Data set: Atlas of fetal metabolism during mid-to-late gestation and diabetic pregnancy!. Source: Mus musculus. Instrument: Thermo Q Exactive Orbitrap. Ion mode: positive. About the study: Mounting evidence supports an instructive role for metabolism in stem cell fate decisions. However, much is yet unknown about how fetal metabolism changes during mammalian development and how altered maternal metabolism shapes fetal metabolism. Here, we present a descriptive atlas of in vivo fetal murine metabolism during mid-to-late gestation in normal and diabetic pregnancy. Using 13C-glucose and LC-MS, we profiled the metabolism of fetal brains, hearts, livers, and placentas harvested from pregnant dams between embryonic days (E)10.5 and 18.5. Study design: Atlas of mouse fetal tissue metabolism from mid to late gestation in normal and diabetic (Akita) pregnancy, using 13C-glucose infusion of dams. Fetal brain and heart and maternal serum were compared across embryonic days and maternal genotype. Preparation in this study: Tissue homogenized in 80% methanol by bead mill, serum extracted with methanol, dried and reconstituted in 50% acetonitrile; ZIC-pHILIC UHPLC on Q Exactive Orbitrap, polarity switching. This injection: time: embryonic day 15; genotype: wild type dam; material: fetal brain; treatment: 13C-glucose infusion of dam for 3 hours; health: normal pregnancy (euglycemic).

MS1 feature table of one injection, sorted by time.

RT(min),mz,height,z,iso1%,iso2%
8.90,422.9774,4.8e4,-,-,-
8.90,305.1081,3.1e4,-,-,-
8.90,262.1385,2.4e4,-,-,-
8.90,106.0775,1.8e4,-,-,-
8.95,335.0726,1.2e5,-,-,-
8.95,248.0869,4.7e4,-,-,-
8.95,618.0724,3.6e4,-,-,-
8.95,543.0735,3.0e4,-,-,-
8.95,403.0029,2.9e4,-,-,-
8.95,600.9200,2.7e4,-,-,-
8.95,476.0916,2.5e4,-,-,-
9.01,212.1280,2.0e5,-,-,-
9.01,213.0938,1.1e5,-,-,-
9.01,233.1125,8.0e4,-,-,-
9.01,88.1125,6.5e4,-,-,-
9.01,379.9349,6.1e4,-,-,-
9.01,299.9691,4.9e4,-,-,-
9.01,261.9844,4.8e4,-,-,-
9.01,618.1977,4.2e4,-,-,-
9.01,502.9432,3.9e4,-,-,-
9.01,307.9442,3.6e4,-,-,-
9.01,308.1497,3.3e4,-,-,-
9.01,329.1557,2.5e4,-,-,-
9.01,270.0634,2.1e4,-,-,-
9.01,522.2014,2.0e4,-,-,-
9.01,218.9837,1.9e4,-,-,-
9.01,164.0550,1.8e4,-,-,-
9.01,359.9608,1.7e4,-,-,-
9.01,136.0966,1.7e4,-,-,-
9.01,89.0713,1.6e4,-,-,-
9.01,225.0701,1.5e4,-,-,-
9.01,120.9661,1.4e4,-,-,-
9.01,170.1284,1.3e4,-,-,-
9.06,212.0592,1.9e5,1,8,-
9.06,212.1765,1.9e5,-,-,-
9.06,389.1306,1.7e5,1,13,-
9.06,150.0669,1.6e5,-,-,-
9.06,194.1172,1.2e5,-,-,-
9.06,402.0550,1.1e5,1,16,-
9.06,184.0651,1.1e5,-,-,-
9.06,205.0815,1.0e5,-,-,-
9.06,588.0848,9.4e4,-,-,-
9.06,459.9010,6.6e4,-,-,-
9.06,133.0606,5.5e4,-,-,-
9.06,203.1287,4.8e4,-,-,-
9.06,212.1378,4.4e4,-,-,-
9.06,203.0216,4.4e4,-,-,-
9.06,112.0507,4.0e4,-,-,-
9.06,184.1025,3.7e4,-,-,-
9.06,330.0732,3.1e4,-,-,-
9.06,198.1707,3.1e4,-,-,-
9.06,109.0285,2.6e4,-,-,-
9.06,457.9242,2.6e4,-,-,-
9.06,244.1175,2.5e4,-,-,-
9.06,179.0482,2.4e4,-,-,-
9.06,346.0398,2.3e4,-,-,-
9.06,116.0108,2.3e4,-,-,-
9.06,207.0050,2.3e4,-,-,-
9.06,198.1271,2.1e4,-,-,-
9.06,193.1331,2.0e4,-,-,-
9.06,617.6963,1.7e4,-,-,-
9.06,76.0213,1.7e4,-,-,-
9.06,139.0499,1.5e4,-,-,-
9.06,224.1277,1.4e4,-,-,-
9.06,84.0439,1.4e4,-,-,-
9.06,152.0736,1.4e4,-,-,-
9.06,138.0547,1.2e4,-,-,-
9.11,243.0258,1.7e5,1,17,-
9.11,98.9845,5.6e4,-,-,-
9.11,562.1529,5.1e4,-,-,-
9.11,228.1226,4.8e4,-,-,-
9.11,545.0432,4.4e4,-,-,-
9.11,285.1202,3.9e4,-,-,-
9.11,469.0484,3.8e4,-,-,-
9.11,336.8931,3.8e4,-,-,-
9.11,181.0704,3.7e4,-,-,-
9.11,279.6852,3.7e4,-,-,-
9.11,304.0590,3.6e4,-,-,-
9.11,309.0146,3.4e4,-,-,-
9.11,386.1452,3.0e4,-,-,-
9.11,416.8590,2.8e4,-,-,-
9.11,152.0703,2.8e4,-,-,-
9.11,176.0915,2.8e4,-,-,-
9.11,308.0277,2.7e4,-,-,-
9.11,143.0812,2.4e4,-,-,-
9.11,706.0811,2.3e4,-,-,-
9.11,433.8853,2.2e4,-,-,-
9.11,249.0459,2.2e4,-,-,-
9.11,276.0736,2.1e4,-,-,-
9.11,285.0923,2.1e4,-,-,-
9.11,307.9493,2.0e4,-,-,-
9.11,135.0480,1.9e4,-,-,-
9.11,301.0699,1.9e4,-,-,-
9.11,138.0911,1.8e4,-,-,-
9.11,496.9691,1.8e4,-,-,-
9.11,104.0430,1.7e4,-,-,-
9.11,281.0728,1.6e4,-,-,-
9.11,618.5734,1.5e4,-,-,-
9.11,104.0593,1.5e4,-,-,-
9.16,278.0627,2.0e5,1,14,-
9.16,283.0181,1.5e5,1,17,-
9.16,212.0809,7.0e4,-,-,-
9.16,109.0762,5.9e4,-,-,-
9.16,617.9471,5.6e4,-,-,-
9.16,256.9271,5.5e4,-,-,-
9.16,282.0996,5.5e4,-,-,-
9.16,617.8216,5.1e4,2,48,-
9.16,176.9612,4.6e4,-,-,-
9.16,212.0531,4.5e4,-,-,-
9.16,414.8829,4.2e4,-,-,-
9.16,353.9194,3.6e4,-,-,-
9.16,333.0854,3.4e4,-,-,-
9.16,203.0621,3.2e4,-,-,-
9.16,122.0811,3.2e4,-,-,-
9.16,212.1223,3.1e4,-,-,-
9.16,358.8748,3.1e4,-,-,-
9.16,484.1150,2.7e4,-,-,-
9.16,398.9928,2.4e4,-,-,-
9.16,284.1329,2.2e4,-,-,-
9.16,284.0827,2.1e4,-,-,-
9.16,273.9535,1.8e4,-,-,-
9.16,210.0607,1.7e4,-,-,-
9.16,203.0399,1.6e4,-,-,-
9.16,278.9844,1.6e4,-,-,-
9.16,302.0705,1.6e4,-,-,-
9.16,260.0439,1.4e4,-,-,-
9.16,198.1231,1.3e4,-,-,-
9.16,186.1234,1.2e4,-,-,-
9.21,273.0361,1.6e5,1,30,25
9.21,313.0284,7.1e4,1,32,27
9.21,204.0610,6.8e4,-,-,-
9.21,219.0049,6.8e4,-,-,-
9.21,308.0749,6.4e4,1,27,-
9.21,212.0779,4.0e4,-,-,-
9.21,237.0153,4.0e4,-,-,-
9.21,278.9090,3.7e4,-,-,-
9.21,267.0562,3.4e4,-,-,-
9.21,432.0655,3.2e4,-,-,-
9.21,171.0049,3.1e4,-,-,-
9.21,276.0463,2.9e4,-,-,-
9.21,290.0628,2.5e4,-,-,-
9.21,329.0039,2.4e4,-,-,-
9.21,705.9375,2.4e4,-,-,-
9.21,142.0860,2.3e4,-,-,-
9.21,247.1030,2.3e4,-,-,-
9.21,706.3676,2.1e4,-,-,-
9.21,218.1242,2.0e4,-,-,-
9.21,277.0497,1.9e4,-,-,-
9.21,193.9877,1.7e4,-,-,-
9.21,310.1119,1.7e4,-,-,-
9.21,166.0860,1.6e4,-,-,-
9.21,338.9010,1.6e4,-,-,-
9.21,213.0475,1.6e4,-,-,-
9.27,291.0465,4.6e4,-,-,-
9.27,240.9245,3.1e4,-,-,-
9.27,321.0570,2.7e4,-,-,-
9.27,347.1662,2.7e4,-,-,-
9.27,332.0527,2.4e4,-,-,-
9.27,198.9429,2.3e4,-,-,-
9.27,296.0107,1.5e4,-,-,-
9.27,305.0533,1.2e4,-,-,-
9.32,212.0862,1.5e5,-,-,-
9.32,231.0105,1.4e5,-,-,-
9.32,303.0465,5.1e4,-,-,-
9.32,212.0720,4.0e4,-,-,-
9.32,246.9845,3.1e4,-,-,-
9.32,338.0138,2.6e4,-,-,-
9.32,261.1198,2.6e4,-,-,-
9.32,346.1237,2.2e4,-,-,-
9.32,250.0375,2.1e4,-,-,-
9.32,294.1393,2.0e4,-,-,-
9.32,161.1281,1.3e4,-,-,-
9.32,92.0709,1.1e4,-,-,-
9.37,586.0936,2.0e5,-,-,-
9.37,587.0971,1.8e5,1,48,29
9.37,226.0552,1.1e5,-,-,-
9.37,333.0586,1.0e5,-,-,-
9.37,589.0426,7.4e4,1,39,28
9.37,316.0320,6.7e4,-,-,-
9.37,665.0374,4.2e4,1,40,-
9.37,319.1602,3.3e4,-,-,-
9.37,205.1180,3.3e4,-,-,-
9.37,596.0599,2.7e4,-,-,-
9.37,428.0779,2.6e4,-,-,-
9.37,309.1647,2.3e4,-,-,-
9.37,567.0608,2.3e4,-,-,-
9.37,596.1853,2.1e4,-,-,-
9.37,687.0186,1.6e4,-,-,-
9.37,262.1432,1.2e4,-,-,-
9.43,590.1073,1.1e5,1,16,-
9.43,502.9849,3.0e4,-,-,-
9.43,681.2104,2.6e4,-,-,-
9.43,168.0686,2.3e4,-,-,-
9.43,145.1333,2.3e4,-,-,-
9.43,337.1708,2.1e4,-,-,-
9.43,366.0954,2.0e4,-,-,-
9.43,595.9350,1.9e4,2,78,-
9.43,212.1487,1.5e4,-,-,-
9.48,621.4426,1.2e5,-,-,-
9.48,684.2533,2.1e4,-,-,-
9.48,289.1135,2.1e4,-,-,-
9.48,225.1227,9.6e3,-,-,-
9.48,183.1014,9.3e3,-,-,-
9.53,212.0138,1.8e5,1,7,-
9.53,212.1050,1.5e5,-,-,-
9.53,327.5955,1.2e5,2,32,-
9.53,260.0523,8.5e4,-,-,-
9.53,627.9468,8.1e4,1,25,13
9.53,212.1081,5.3e4,-,-,-
9.53,828.2554,4.2e4,-,-,-
9.53,538.0819,3.6e4,-,-,-
9.53,621.0662,3.3e4,-,-,-
9.53,152.0561,3.2e4,-,-,-
9.53,912.0018,3.1e4,-,-,-
9.53,605.9778,2.9e4,-,-,-
9.53,649.0202,2.8e4,-,-,-
9.53,725.9232,2.8e4,-,-,-
9.53,681.0676,2.5e4,-,-,-
9.53,425.0442,2.4e4,-,-,-
9.53,214.9704,2.2e4,-,-,-
9.53,97.0280,2.0e4,-,-,-
9.53,508.1313,1.4e4,-,-,-
9.53,213.1317,1.3e4,-,-,-
9.53,284.1959,1.2e4,-,-,-
9.53,367.0740,1.2e4,-,-,-
9.53,117.0659,9.1e3,-,-,-
9.59,212.0619,1.8e5,-,-,-
9.59,139.0176,1.3e5,-,-,-
9.59,177.0503,1.2e5,-,-,-
9.59,546.9975,8.0e4,1,25,-
9.59,621.6932,7.1e4,-,-,-
9.59,178.0536,5.7e4,-,-,-
9.59,426.9900,5.1e4,-,-,-
9.59,586.9749,4.6e4,-,-,-
9.59,180.0440,4.5e4,-,-,-
9.59,313.1746,4.0e4,-,-,-
9.59,179.0571,2.9e4,-,-,-
9.59,386.0459,2.7e4,-,-,-
9.59,513.0182,2.3e4,-,-,-
9.59,145.0969,2.2e4,-,-,-
9.59,871.0589,1.9e4,-,-,-
9.59,933.9764,1.6e4,-,-,-
9.59,680.9245,1.6e4,-,-,-
9.59,719.0882,1.4e4,-,-,-
9.59,157.0282,1.2e4,-,-,-
9.59,118.0521,1.1e4,-,-,-
9.59,114.0550,1.1e4,-,-,-
9.64,319.1125,1.5e5,-,-,-
9.64,136.0615,9.8e4,-,-,-
9.64,710.2194,9.4e4,-,-,-
9.64,551.9509,4.2e4,1,28,-
9.64,768.0305,4.0e4,-,-,-
9.64,207.0052,2.5e4,-,-,-
9.64,567.9682,2.3e4,-,-,-
9.64,127.0388,2.1e4,-,-,-
9.64,244.0291,2.1e4,-,-,-
9.64,423.1816,1.8e4,-,-,-
9.64,468.0038,1.8e4,-,-,-
9.64,274.0134,1.8e4,-,-,-
9.64,472.1236,1.8e4,-,-,-
9.64,158.0962,1.5e4,-,-,-
9.64,643.9249,1.5e4,-,-,-
9.64,304.2475,1.1e4,-,-,-
9.64,118.0726,1.0e4,-,-,-
9.69,225.0153,1.8e5,1,15,-
9.69,710.0761,1.3e5,-,-,-
9.69,709.9330,1.3e5,-,-,-
9.69,621.3173,1.3e5,-,-,-
9.69,283.0180,1.1e5,1,15,-
9.69,529.9860,6.6e4,-,-,-
9.69,744.0804,5.8e4,-,-,-
9.69,284.0827,5.7e4,-,-,-
9.69,709.6466,4.6e4,1,38,-
9.69,383.2162,4.6e4,-,-,-
9.69,262.1383,4.0e4,-,-,-
9.69,212.0501,3.9e4,-,-,-
9.69,281.0727,3.9e4,-,-,-
9.69,462.1927,3.6e4,-,-,-
9.69,484.2752,3.2e4,-,-,-
9.69,267.0560,3.0e4,-,-,-
9.69,750.0672,3.0e4,-,-,-
9.69,521.0651,2.1e4,-,-,-
9.69,417.1603,1.9e4,-,-,-
9.69,503.1022,1.9e4,-,-,-
9.69,372.5437,1.9e4,-,-,-
9.69,364.0987,1.7e4,-,-,-
9.69,827.7531,1.6e4,3,227,-
9.69,790.0053,1.4e4,-,-,-
9.69,290.0717,1.2e4,-,-,-
9.69,141.0907,1.0e4,-,-,-
9.69,242.1572,8.8e3,-,-,-
9.74,212.0105,1.4e5,-,-,-
9.74,212.1051,1.2e5,-,-,-
9.74,277.1021,1.0e5,-,-,-
9.74,290.1449,8.6e4,-,-,-
9.74,265.0552,6.3e4,-,-,-
9.74,710.5053,3.7e4,-,-,-
9.74,221.1486,3.3e4,-,-,-
9.74,621.8180,3.2e4,-,-,-
9.74,320.1080,2.3e4,-,-,-
9.74,175.0812,1.9e4,-,-,-
9.74,649.9289,1.8e4,-,-,-
9.74,290.2680,1.6e4,-,-,-
9.74,84.0812,9.8e3,-,-,-
9.80,709.7896,9.0e4,-,-,-
9.80,304.1604,6.6e4,-,-,-
9.80,252.1434,6.4e4,-,-,-
9.80,386.2307,4.2e4,-,-,-
9.80,621.9442,2.7e4,-,-,-
9.80,409.0666,1.4e4,-,-,-
9.80,202.1068,1.2e4,-,-,-
9.85,488.1624,1.3e5,1,16,-
9.85,621.5675,1.0e5,-,-,-
9.85,152.0470,9.6e4,-,-,-
9.85,114.0914,9.4e4,-,-,-
9.85,400.2430,8.6e4,-,-,-
9.85,276.1546,6.8e4,-,-,-
9.85,812.0913,5.4e4,-,-,-
9.85,834.0645,4.1e4,-,-,-
9.85,565.1258,2.4e4,-,-,-
9.85,175.2049,2.3e4,-,-,-
9.85,175.1185,2.2e4,-,-,-
9.85,365.2058,1.7e4,-,-,-
9.85,176.1408,1.6e4,-,-,-
9.85,569.1446,1.5e4,-,-,-
9.85,217.0814,1.4e4,-,-,-
9.85,206.1020,9.8e3,-,-,-
9.91,626.2134,1.8e5,1,29,-
9.91,287.0865,1.7e5,1,11,-
9.91,647.1426,1.6e5,1,29,-
9.91,70.1294,1.5e5,-,-,-
9.91,516.1842,1.5e5,1,20,-
9.91,350.1545,1.4e5,1,15,-
9.91,212.1258,1.4e5,-,-,-
9.91,621.1920,1.0e5,-,-,-
9.91,322.1233,1.0e5,-,-,-
9.91,263.0865,9.4e4,-,-,-
9.91,424.1548,8.4e4,1,21,-
9.91,612.1791,8.3e4,-,-,-
9.91,228.1953,6.3e4,-,-,-
9.91,158.0440,5.9e4,-,-,-
9.91,547.1629,5.6e4,-,-,-
9.91,446.1154,5.4e4,-,-,-
9.91,269.0761,3.7e4,-,-,-
9.91,447.0375,3.2e4,-,-,-
9.91,76.2735,2.9e4,-,-,-
9.91,241.0810,2.5e4,-,-,-
9.91,191.1103,2.1e4,-,-,-
9.91,368.0929,2.0e4,-,-,-
9.91,257.1684,2.0e4,-,-,-
9.91,378.1493,1.9e4,-,-,-
9.91,245.0770,1.8e4,-,-,-
9.91,451.1656,1.7e4,-,-,-
9.91,452.1496,1.7e4,-,-,-
9.91,460.1659,1.6e4,-,-,-
9.91,327.0590,1.5e4,-,-,-
9.91,468.0977,1.4e4,-,-,-
9.91,84.0445,1.4e4,-,-,-
9.91,384.0699,1.4e4,-,-,-
9.91,218.1381,1.2e4,-,-,-
9.91,468.2424,1.1e4,-,-,-
9.91,354.2839,9.9e3,-,-,-
9.96,290.0973,1.1e5,1,12,-
9.96,192.0499,1.1e5,-,-,-
9.96,349.0607,5.4e4,-,-,-
9.96,212.1359,4.6e4,-,-,-
9.96,257.1485,4.4e4,-,-,-
9.96,305.1592,3.9e4,-,-,-
9.96,186.9999,3.8e4,-,-,-
9.96,146.9800,3.8e4,-,-,-
9.96,102.0553,3.7e4,-,-,-
9.96,394.1442,3.2e4,-,-,-
9.96,237.1954,3.0e4,-,-,-
9.96,426.0059,2.8e4,-,-,-
9.96,258.6620,1.8e4,-,-,-
9.96,164.9296,1.2e4,-,-,-
10.01,710.3623,5.7e4,-,-,-
10.01,340.0795,3.2e4,-,-,-
10.01,828.5882,2.2e4,-,-,-
10.01,204.0267,1.9e4,-,-,-
10.01,231.0363,1.9e4,-,-,-
10.01,95.0607,1.2e4,-,-,-
10.07,366.1495,1.9e5,1,16,-
10.07,291.0815,8.1e4,-,-,-
10.07,74.0970,6.0e4,-,-,-
10.07,212.0639,5.7e4,-,-,-
10.07,147.1125,4.5e4,-,-,-
10.07,554.1406,3.7e4,-,-,-
10.07,917.2472,3.6e4,-,-,-
10.07,313.0630,2.8e4,-,-,-
10.07,439.2096,1.3e4,-,-,-
10.07,317.1532,9.5e3,-,-,-
10.07,384.2196,7.7e3,-,-,-
10.12,212.1290,1.4e5,1,8,-
10.12,238.0372,1.1e5,-,-,-
10.12,617.1558,4.7e4,-,-,-
10.12,613.1975,4.4e4,-,-,-
10.12,827.9199,4.2e4,-,-,-
10.12,146.1649,4.0e4,-,-,-
10.12,824.2449,3.3e4,-,-,-
